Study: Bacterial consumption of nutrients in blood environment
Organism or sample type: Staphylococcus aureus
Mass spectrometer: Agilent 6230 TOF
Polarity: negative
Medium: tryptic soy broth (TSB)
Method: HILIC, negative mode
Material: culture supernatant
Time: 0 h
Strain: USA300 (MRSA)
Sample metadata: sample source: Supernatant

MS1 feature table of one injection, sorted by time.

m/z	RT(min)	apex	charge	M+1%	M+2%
889.462	11.80	1.5e4	-	-	-
172.941	11.80	1.1e4	-	-	-
504.190	11.80	1.0e4	-	-	-
752.385	11.80	9.1e3	-	-	-
677.356	11.80	8.6e3	-	-	-
911.444	11.80	8.6e3	-	-	-
570.175	11.80	7.4e3	-	-	-
275.038	11.80	6.6e3	-	-	-
202.118	11.82	2.7e4	-	-	-
464.203	11.82	9.7e3	-	-	-
542.213	11.82	8.0e3	-	-	-
771.281	11.82	7.7e3	-	-	-
428.227	11.82	7.2e3	-	-	-
251.101	11.82	7.1e3	-	-	-
209.972	11.82	6.9e3	-	-	-
293.049	11.84	3.7e4	-	-	-
531.260	11.84	2.3e4	1	37	-
268.053	11.84	2.3e4	-	-	-
347.176	11.84	1.1e4	-	-	-
1042.503	11.84	1.1e4	1	63	-
280.962	11.84	8.7e3	-	-	-
1064.484	11.84	8.7e3	-	-	-
465.222	11.84	6.4e3	-	-	-
370.137	11.85	2.3e4	-	-	-
304.089	11.85	2.1e4	-	-	-
424.197	11.85	1.7e4	1	29	-
749.296	11.85	1.4e4	1	44	34
355.085	11.85	1.4e4	-	-	-
350.031	11.85	8.5e3	-	-	-
278.964	11.85	7.0e3	-	-	-
850.343	11.85	6.9e3	-	-	-
413.175	11.85	6.8e3	-	-	-
370.088	11.87	5.1e4	1	17	-
294.067	11.87	3.8e4	-	-	-
494.194	11.87	2.6e4	-	-	-
360.058	11.87	2.4e4	-	-	-
339.136	11.87	2.3e4	-	-	-
316.111	11.87	2.2e4	-	-	-
438.075	11.87	1.4e4	-	-	-
240.091	11.87	1.4e4	-	-	-
549.175	11.87	1.1e4	-	-	-
428.046	11.87	1.1e4	-	-	-
362.058	11.87	9.7e3	-	-	-
629.257	11.87	9.2e3	-	-	-
627.191	11.87	7.9e3	-	-	-
1021.623	11.87	6.6e3	-	-	-
716.320	11.87	6.4e3	-	-	-
354.063	11.89	1.4e4	-	-	-
506.206	11.89	9.7e3	-	-	-
378.186	11.89	8.7e3	-	-	-
399.167	11.89	7.8e3	-	-	-
495.214	11.89	7.3e3	-	-	-
552.155	11.89	6.3e3	-	-	-
144.922	11.90	4.1e4	-	-	-
134.888	11.92	3.3e4	-	-	-
325.075	11.92	6.5e3	-	-	-
396.114	11.94	1.8e4	-	-	-
228.059	11.94	1.1e4	-	-	-
403.199	11.94	8.4e3	-	-	-
1038.004	11.94	6.7e3	-	-	-
520.218	11.95	1.8e4	-	-	-
90.131	11.95	9.3e3	-	-	-
340.084	11.95	6.6e3	-	-	-
176.825	11.97	4.7e4	-	-	-
173.830	11.97	2.7e4	-	-	-
248.849	11.97	1.2e4	-	-	-
246.852	11.97	9.9e3	-	-	-
175.827	11.97	9.2e3	-	-	-
250.847	11.97	8.8e3	-	-	-
180.861	11.99	2.5e4	-	-	-
178.862	11.99	2.1e4	-	-	-
182.859	11.99	1.7e4	-	-	-
388.184	11.99	9.3e3	-	-	-
184.857	11.99	7.1e3	-	-	-
148.950	11.99	7.0e3	-	-	-
778.481	12.00	1.1e4	1	50	-
242.149	12.02	7.8e3	-	-	-
760.398	12.04	2.2e4	-	-	-
136.867	12.04	2.1e4	-	-	-
187.860	12.04	7.5e3	-	-	-
180.894	12.05	1.1e4	-	-	-
242.941	12.05	9.6e3	-	-	-
126.880	12.05	9.1e3	-	-	-
128.877	12.05	7.6e3	-	-	-
190.927	12.05	7.5e3	-	-	-
174.955	12.07	3.3e4	-	-	-
238.857	12.07	2.0e4	-	-	-
240.854	12.07	1.2e4	-	-	-
378.917	12.07	7.8e3	-	-	-
868.416	12.07	7.0e3	-	-	-
173.925	12.07	7.0e3	-	-	-
301.161	12.07	6.4e3	-	-	-
402.198	12.09	3.5e4	-	-	-
519.269	12.09	1.8e4	-	-	-
551.279	12.09	1.2e4	-	-	-
619.269	12.09	7.3e3	1	38	-
541.251	12.10	1.3e4	-	-	-
647.333	12.10	1.0e4	-	-	-
606.282	12.10	8.7e3	1	48	-
520.265	12.10	7.4e3	-	-	-
